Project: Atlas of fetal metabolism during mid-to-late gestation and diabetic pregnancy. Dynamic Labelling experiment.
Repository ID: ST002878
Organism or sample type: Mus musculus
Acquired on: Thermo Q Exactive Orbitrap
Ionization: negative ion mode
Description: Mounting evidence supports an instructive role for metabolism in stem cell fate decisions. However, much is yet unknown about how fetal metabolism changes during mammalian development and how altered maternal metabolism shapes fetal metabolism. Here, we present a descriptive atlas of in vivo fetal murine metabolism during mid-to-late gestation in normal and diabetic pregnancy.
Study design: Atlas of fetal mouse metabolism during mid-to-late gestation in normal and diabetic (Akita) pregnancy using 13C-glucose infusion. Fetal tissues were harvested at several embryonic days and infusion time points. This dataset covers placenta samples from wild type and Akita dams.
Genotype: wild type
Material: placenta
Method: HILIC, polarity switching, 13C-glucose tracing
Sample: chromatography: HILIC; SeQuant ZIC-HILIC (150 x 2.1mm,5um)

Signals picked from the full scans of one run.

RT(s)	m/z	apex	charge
437	378.0712	6.5e5	-
437	165.0179	4.8e5	-
437	351.0557	3.7e5	-
437	375.0363	3.4e5	1
437	367.0504	2.6e5	1
441	271.0032	1.3e6	-
441	131.0448	7.9e5	-
441	121.0281	4.4e5	-
441	399.0937	3.9e5	-
441	113.0342	2.5e5	-
441	371.0816	2.5e5	-
444	346.0546	1.5e7	1
444	471.0687	2.0e6	1
444	376.1000	7.1e5	1
444	522.0859	3.4e5	-
444	196.0272	3.1e5	-
444	299.0237	3.0e5	-
444	493.0506	2.5e5	-
447	449.1068	8.4e5	1
447	209.0291	5.7e5	1
447	787.1143	4.2e5	1
450	662.0997	3.6e6	1
450	540.0519	3.4e6	1
450	167.0424	2.5e5	-
453	325.0960	2.1e6	1
453	116.0338	1.0e6	-
453	236.0765	7.7e5	1
453	186.0394	3.6e5	-
456	286.0593	3.2e7	1
456	166.0167	1.1e7	1
456	292.0795	1.1e7	1
456	611.1589	1.0e7	1
456	617.1791	3.4e6	1
456	289.0694	1.9e6	1
456	573.1256	1.1e6	1
456	291.0761	8.8e5	-
456	649.1923	7.4e5	1
456	579.1457	7.3e5	1
456	633.1208	4.3e5	1
456	616.1761	3.2e5	-
